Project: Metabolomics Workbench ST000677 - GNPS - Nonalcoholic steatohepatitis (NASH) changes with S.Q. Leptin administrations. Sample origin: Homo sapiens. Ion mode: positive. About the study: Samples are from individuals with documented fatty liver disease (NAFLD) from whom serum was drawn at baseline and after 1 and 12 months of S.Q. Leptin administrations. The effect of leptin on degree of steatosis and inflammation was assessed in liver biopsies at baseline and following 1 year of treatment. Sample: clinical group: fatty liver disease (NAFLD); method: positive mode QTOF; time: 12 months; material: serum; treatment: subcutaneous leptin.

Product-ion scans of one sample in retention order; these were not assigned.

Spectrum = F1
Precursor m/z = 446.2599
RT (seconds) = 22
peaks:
364.0394 | 100
446.2581 | 38
278.0013 | 30
429.2314 | 29
363.0343 | 17
276.9961 | 12
364.0761 | 5
133.0872 | 5
244.9558 | 4
405.3023 | 4
177.1130 | 4
131.0062 | 4
246.9486 | 3
437.7696 | 3

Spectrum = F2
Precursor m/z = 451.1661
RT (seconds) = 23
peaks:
287.0649 | 100
286.9704 | 45
204.9664 | 16
369.0844 | 8
393.2103 | 6
122.9633 | 6
268.9986 | 5
205.0802 | 4
186.9931 | 4
284.9710 | 4
202.9676 | 3
205.0396 | 3

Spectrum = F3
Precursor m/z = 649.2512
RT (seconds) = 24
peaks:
649.2511 | 100
484.8933 | 30
262.9241 | 19
260.9272 | 17
299.1367 | 13
268.9998 | 12
344.9826 | 12
321.0149 | 12
402.8971 | 12
589.2880 | 12
567.3086 | 11
485.0189 | 11
506.9303 | 10
466.9453 | 9
589.2274 | 8
566.8885 | 8
284.9678 | 8
588.8666 | 8
300.9454 | 8
508.9301 | 8
302.9432 | 8
136.9414 | 8
551.0111 | 7
546.9603 | 7
301.1207 | 7
484.9257 | 7
551.3257 | 7
186.9928 | 7

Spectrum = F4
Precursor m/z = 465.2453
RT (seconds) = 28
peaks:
465.2468 | 100
300.9462 | 25
301.1418 | 19
136.9406 | 15
218.9412 | 9
284.9748 | 7
186.9939 | 4
202.9679 | 3
382.9507 | 3
104.9914 | 2
120.9662 | 2
430.3194 | 1
383.1242 | 1
366.9752 | 1
448.3188 | 1
383.0117 | 1
447.3379 | 1
338.9554 | 1
316.9114 | 1
421.0032 | 1

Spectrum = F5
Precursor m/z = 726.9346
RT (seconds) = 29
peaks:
726.9269 | 100
425.1340 | 28
665.1939 | 12
718.4863 | 11
145.1212 | 8
665.1583 | 8
666.9343 | 7
159.1376 | 7
177.1111 | 6
133.0853 | 6
189.1458 | 5
724.6705 | 5
426.1358 | 5
667.2004 | 4
349.2576 | 4
103.0772 | 4
147.1003 | 4
101.0939 | 3
629.4400 | 3
89.0586 | 3
205.1412 | 3
724.7171 | 3
191.1309 | 3
203.1658 | 3
681.1390 | 3
622.9520 | 3
467.3261 | 2
428.1321 | 2

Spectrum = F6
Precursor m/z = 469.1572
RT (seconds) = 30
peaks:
469.1559 | 100
409.1631 | 14
452.1728 | 12
451.1332 | 3
332.1268 | 2
396.1079 | 2
451.3260 | 1
349.1386 | 1
388.1936 | 1
434.1530 | 1
433.3209 | 1
410.1678 | 1
283.0886 | 1
257.2213 | 1
388.2124 | 1
409.3227 | 1
407.8905 | 1
364.9175 | 1
83.0579 | 1

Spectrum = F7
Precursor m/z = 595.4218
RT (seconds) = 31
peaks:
595.4169 | 100
317.1147 | 42
586.9039 | 7
535.1539 | 5
133.0825 | 3
409.1708 | 3
177.1146 | 3
437.1960 | 3
145.1215 | 3
159.1388 | 3
535.1863 | 2
512.3618 | 2
89.0602 | 2
209.2011 | 2
322.7493 | 2
491.1291 | 2
59.0526 | 2
587.4105 | 1
209.1695 | 1

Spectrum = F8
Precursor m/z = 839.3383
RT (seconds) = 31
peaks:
453.1674 | 100
425.1359 | 46
839.3428 | 19

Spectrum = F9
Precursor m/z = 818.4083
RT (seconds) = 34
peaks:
415.2113 | 100
432.2379 | 60
818.4114 | 33
387.1800 | 30
404.2069 | 20
119.0856 | 10
281.1375 | 6

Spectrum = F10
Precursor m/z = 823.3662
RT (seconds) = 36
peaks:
437.1929 | 100
823.3660 | 34
409.1608 | 22

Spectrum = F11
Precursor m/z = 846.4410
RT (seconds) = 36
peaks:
415.2098 | 100
432.2368 | 65
846.4413 | 22
281.1376 | 16
119.0849 | 15
135.0797 | 7
397.2004 | 6
295.1171 | 6

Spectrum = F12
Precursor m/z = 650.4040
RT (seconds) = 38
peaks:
650.4023 | 100
219.1727 | 35
415.2114 | 10
119.0854 | 3
432.2522 | 2
236.2027 | 2
438.1898 | 1
264.1716 | 1
437.2023 | 1

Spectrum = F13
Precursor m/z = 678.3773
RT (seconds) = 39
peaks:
264.1747 | 100
678.3792 | 70
415.2119 | 9
233.1357 | 9
432.2372 | 5
437.1955 | 4
618.1588 | 3

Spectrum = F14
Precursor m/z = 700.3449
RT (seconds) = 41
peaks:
286.1429 | 100
700.3426 | 14
201.0531 | 4

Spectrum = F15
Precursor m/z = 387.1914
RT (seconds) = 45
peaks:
331.1314 | 100
387.1938 | 94
175.0150 | 40
370.1854 | 16
314.1230 | 11
275.0678 | 11
231.0798 | 6
313.1235 | 3

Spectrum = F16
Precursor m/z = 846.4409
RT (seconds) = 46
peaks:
415.2118 | 100
432.2386 | 35
846.4417 | 18
119.0857 | 10
281.1387 | 8

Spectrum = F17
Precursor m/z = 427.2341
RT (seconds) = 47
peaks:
427.2372 | 100
59.0632 | 21
410.3216 | 21
363.3131 | 4
173.1535 | 3
410.0769 | 3
409.3352 | 3
160.1401 | 3
409.3076 | 2
238.1767 | 2
115.1111 | 2
392.2815 | 1
174.1500 | 1
159.1358 | 1
87.0784 | 1
322.8072 | 1
231.1988 | 1
391.3255 | 1
391.3463 | 1
217.1818 | 1
119.0812 | 1

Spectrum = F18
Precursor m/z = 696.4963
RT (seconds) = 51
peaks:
696.4933 | 100
687.9948 | 2
203.1619 | 2
159.1373 | 2
581.5323 | 2
147.1032 | 1
145.1224 | 1
687.9645 | 1
438.1976 | 1
189.1440 | 1
694.2745 | 1
133.0844 | 1
279.1837 | 1
235.1539 | 1
89.0612 | 1
437.1885 | 1
437.2068 | 1
59.0509 | 1
282.2818 | 1
191.1247 | 1
305.2281 | 1
678.1780 | 1
161.1181 | 1
307.7236 | 1
634.1553 | 1
280.1947 | 1
468.3435 | 1
131.1078 | 1

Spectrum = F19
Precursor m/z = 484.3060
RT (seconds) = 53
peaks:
484.3047 | 100
467.3591 | 87
88.1129 | 42
431.3507 | 27
449.3617 | 22
403.3586 | 19
413.3419 | 18
173.1527 | 8
159.1379 | 8
217.1813 | 6
59.0522 | 6
389.3419 | 6
115.1123 | 4

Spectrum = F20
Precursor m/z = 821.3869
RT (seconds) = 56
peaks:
407.1815 | 100
437.1926 | 100
821.3813 | 67
804.5774 | 5
159.1372 | 4
479.2368 | 4

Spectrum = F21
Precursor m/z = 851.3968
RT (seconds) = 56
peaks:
437.1932 | 100
851.3965 | 32

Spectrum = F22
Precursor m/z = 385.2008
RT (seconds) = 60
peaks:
133.0638 | 100
251.1266 | 42
235.1306 | 8
367.1873 | 7
350.2686 | 6
59.0627 | 5
105.0693 | 4
119.0896 | 4
130.0523 | 3
135.0833 | 3
367.3219 | 3
151.0757 | 3

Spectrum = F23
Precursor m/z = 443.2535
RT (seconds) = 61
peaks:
443.2513 | 100
59.0623 | 28
389.3381 | 11
398.1999 | 4
426.3475 | 3
264.1287 | 3
119.0840 | 2
425.3586 | 2
147.1134 | 2
263.1241 | 2
407.3419 | 2
338.9983 | 2
263.1351 | 2
161.1283 | 1
390.3287 | 1
133.0682 | 1
407.3608 | 1
135.0810 | 1

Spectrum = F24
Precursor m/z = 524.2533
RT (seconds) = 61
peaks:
451.1628 | 100
395.1017 | 30
524.2543 | 24
507.2261 | 10
331.1288 | 9
377.0918 | 6
387.1884 | 6
433.1582 | 4

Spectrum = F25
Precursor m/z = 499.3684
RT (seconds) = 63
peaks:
499.3716 | 100
490.8556 | 38
159.1356 | 7
482.1682 | 6
145.1231 | 6
482.3752 | 5
147.1042 | 4
59.0503 | 3
407.3047 | 3
89.0610 | 3
314.7378 | 3
59.0625 | 3
101.0978 | 3
191.1281 | 3
491.3618 | 3
133.0851 | 3
189.1466 | 3
482.3359 | 3
335.1265 | 3
203.1626 | 3
103.0740 | 2
393.3058 | 2
285.7145 | 2
87.0793 | 2
247.1839 | 2
395.2605 | 2
177.1052 | 2
426.1277 | 2

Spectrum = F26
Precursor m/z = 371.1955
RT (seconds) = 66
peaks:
371.1973 | 100
59.0625 | 99
268.2621 | 7
185.1291 | 4
157.1034 | 4
129.0557 | 4
268.9704 | 3

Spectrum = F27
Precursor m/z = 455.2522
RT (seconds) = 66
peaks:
455.2504 | 100
59.0630 | 35
446.8307 | 5
438.2471 | 2
419.3449 | 2
203.1664 | 2
391.3549 | 1

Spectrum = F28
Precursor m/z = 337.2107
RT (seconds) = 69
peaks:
337.2123 | 100
59.0625 | 92
133.0649 | 16
187.1102 | 9
279.0941 | 8
159.1138 | 6
216.9492 | 5
119.0846 | 4
319.2357 | 3

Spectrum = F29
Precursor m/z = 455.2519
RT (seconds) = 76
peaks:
455.2528 | 100
59.0627 | 36
419.3528 | 11
446.8331 | 10
395.3463 | 7
420.3265 | 5
119.0842 | 5
446.8518 | 4
161.1161 | 4
401.3504 | 4
437.3622 | 3
119.0931 | 3
438.3458 | 3
133.0650 | 3
383.3282 | 2
377.3393 | 2
147.1031 | 2
283.1766 | 2
173.1493 | 2
103.0758 | 2
397.2071 | 2
319.2589 | 2
402.3032 | 2
219.1566 | 2
401.3311 | 2
159.1365 | 2
391.3608 | 2
205.1451 | 2

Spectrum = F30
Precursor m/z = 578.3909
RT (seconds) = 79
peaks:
520.3389 | 100
578.3936 | 18
184.0724 | 12
502.3269 | 6

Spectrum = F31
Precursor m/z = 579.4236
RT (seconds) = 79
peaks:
521.3429 | 100
301.1394 | 14
520.3352 | 12
184.0721 | 12
503.3322 | 6

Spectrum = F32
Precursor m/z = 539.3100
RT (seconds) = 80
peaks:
539.3109 | 100
521.4256 | 12
502.3264 | 10
455.1859 | 6
104.1065 | 5
503.4081 | 4
504.4212 | 4
319.1938 | 4
509.7774 | 3
499.2060 | 2
407.3225 | 2
502.2687 | 2
468.3967 | 2
504.4014 | 2
337.2677 | 2
391.3565 | 2
522.4193 | 1
537.5878 | 1
521.3352 | 1
521.3585 | 1
485.4041 | 1
261.1086 | 1
522.4344 | 1
343.2597 | 1
240.0974 | 1
393.3080 | 1
379.2734 | 1
467.3911 | 1

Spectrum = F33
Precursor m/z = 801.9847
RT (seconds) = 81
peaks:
542.3198 | 100
801.9824 | 41
483.2485 | 18
543.3287 | 8
520.3420 | 4

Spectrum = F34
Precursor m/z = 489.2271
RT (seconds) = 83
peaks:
489.2261 | 100
59.0629 | 24
472.2744 | 8
416.2130 | 4
119.0859 | 3
120.0888 | 2
431.1711 | 2
471.3584 | 2
249.1107 | 2
135.0777 | 1
105.0710 | 1
271.2095 | 1
415.2260 | 1
431.1886 | 1
418.3864 | 1
133.0635 | 1
250.1241 | 1
293.0947 | 1
303.2328 | 1
119.0479 | 1
209.1178 | 1
472.3913 | 1
443.3454 | 1

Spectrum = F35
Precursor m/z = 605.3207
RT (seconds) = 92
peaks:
605.3162 | 100
547.3580 | 28
59.0628 | 5
546.3499 | 4
545.3062 | 3
184.0708 | 2
529.3517 | 2
520.3408 | 1

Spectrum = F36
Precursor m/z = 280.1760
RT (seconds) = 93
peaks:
149.0231 | 100
150.0264 | 96
206.0890 | 19
205.0847 | 7
121.0286 | 4
122.0321 | 4

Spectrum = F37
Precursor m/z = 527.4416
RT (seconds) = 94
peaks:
527.4417 | 100
59.0627 | 18
510.3656 | 4
510.3111 | 3
492.3881 | 3
468.2874 | 3
386.2786 | 2
104.1071 | 2
301.1394 | 2
184.0709 | 2
510.4101 | 2
492.3653 | 2
474.3713 | 2
249.1521 | 2
240.0939 | 1
509.4236 | 1
219.1799 | 1
483.1557 | 1
184.0845 | 1
510.2947 | 1

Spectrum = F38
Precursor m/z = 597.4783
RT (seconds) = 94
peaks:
597.4743 | 100
496.3361 | 39
59.0626 | 7
479.2628 | 6
496.3626 | 6
184.0682 | 4
537.2984 | 4
535.2780 | 4
497.3547 | 3
459.2371 | 2
518.3148 | 2
478.3220 | 2
104.1062 | 2
562.4299 | 2
184.0807 | 2
319.2294 | 1
535.3136 | 1
420.2045 | 1

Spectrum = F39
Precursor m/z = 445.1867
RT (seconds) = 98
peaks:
445.1894 | 100
389.1272 | 21
223.0509 | 15
279.1153 | 9
333.0667 | 8
427.3083 | 5
335.1674 | 4
271.2029 | 4
335.1882 | 3
257.0305 | 3
147.1185 | 2
297.1376 | 2
215.1389 | 2
187.0305 | 2
159.0747 | 2
239.0214 | 1
281.1292 | 1
57.0746 | 1
243.1761 | 1
83.0493 | 1
171.1094 | 1
163.0522 | 1
141.0726 | 1
267.1246 | 1

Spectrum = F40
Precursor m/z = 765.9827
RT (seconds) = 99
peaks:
518.3199 | 100
765.9872 | 24
459.2467 | 17
519.3302 | 4

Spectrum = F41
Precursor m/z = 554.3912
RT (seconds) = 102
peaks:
496.3389 | 100
554.3929 | 14
184.0728 | 12
478.3286 | 8

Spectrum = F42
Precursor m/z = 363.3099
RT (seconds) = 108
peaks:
195.1194 | 100
363.3141 | 59
281.1779 | 34
89.0582 | 16
281.1517 | 12
251.0471 | 11
303.2293 | 11
345.2817 | 8
328.2558 | 8
310.2341 | 7
133.0810 | 7
299.2019 | 7
195.1415 | 6
328.2238 | 5
133.0938 | 5
166.1658 | 4
151.1026 | 3

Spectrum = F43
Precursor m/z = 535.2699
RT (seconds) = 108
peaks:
535.2715 | 100
59.0627 | 12
518.2659 | 4
476.2154 | 3
477.2170 | 2
255.1578 | 2
119.0865 | 1
517.3786 | 1
339.2463 | 1
518.3120 | 1
435.1623 | 1
499.3784 | 1
476.2758 | 1
475.2229 | 1
249.1166 | 1
255.1425 | 1

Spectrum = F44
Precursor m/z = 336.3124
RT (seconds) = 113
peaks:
151.0960 | 100
319.2840 | 44
336.3101 | 37
89.0604 | 23
133.0855 | 6
169.1584 | 3

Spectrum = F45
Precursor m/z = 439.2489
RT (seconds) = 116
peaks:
319.1936 | 100
439.2442 | 75
379.2143 | 15
135.0803 | 5
207.1019 | 4
320.1980 | 4
263.1252 | 4
133.0650 | 3

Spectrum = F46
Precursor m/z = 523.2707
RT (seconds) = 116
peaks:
184.0728 | 100
505.3464 | 65
185.0751 | 28
523.2664 | 23
104.1076 | 21
59.0625 | 7
521.6968 | 5
340.2911 | 5
105.1098 | 5
125.0003 | 4
504.3469 | 4

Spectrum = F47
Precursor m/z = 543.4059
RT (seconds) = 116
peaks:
543.3983 | 100
487.1610 | 43
280.9949 | 4
483.2000 | 3
525.4302 | 1
484.2679 | 1

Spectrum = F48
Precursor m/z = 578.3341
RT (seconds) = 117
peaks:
578.3330 | 100
88.1125 | 17
435.1704 | 6
520.3395 | 4
457.1999 | 2
518.2529 | 2
560.4722 | 2
491.2345 | 2
229.0016 | 1
561.4155 | 1
449.1505 | 1
533.2908 | 1
393.0881 | 1
279.1552 | 1
518.3227 | 1
183.0420 | 1
542.4583 | 1
459.2209 | 1
349.3389 | 1
502.3282 | 1
104.1063 | 1
561.3770 | 1

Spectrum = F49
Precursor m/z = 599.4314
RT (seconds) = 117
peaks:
319.1946 | 100
599.4385 | 87
59.0624 | 18
219.1731 | 10
526.2874 | 9
512.3541 | 6
512.3787 | 5
511.3626 | 5
337.2116 | 4
184.0759 | 4
297.2397 | 3
470.2148 | 3

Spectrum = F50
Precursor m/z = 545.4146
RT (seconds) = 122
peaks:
545.4143 | 100
486.2731 | 86
485.2746 | 21
340.2866 | 9
527.4074 | 9
104.1066 | 8
146.9830 | 6
184.0702 | 5
105.1141 | 3

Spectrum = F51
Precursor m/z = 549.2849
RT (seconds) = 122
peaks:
532.2775 | 100
119.0847 | 18
120.0893 | 7
490.2383 | 7
184.0736 | 6
489.2154 | 6
398.2057 | 6
59.0624 | 6
263.1261 | 5
264.1309 | 4
412.1806 | 3
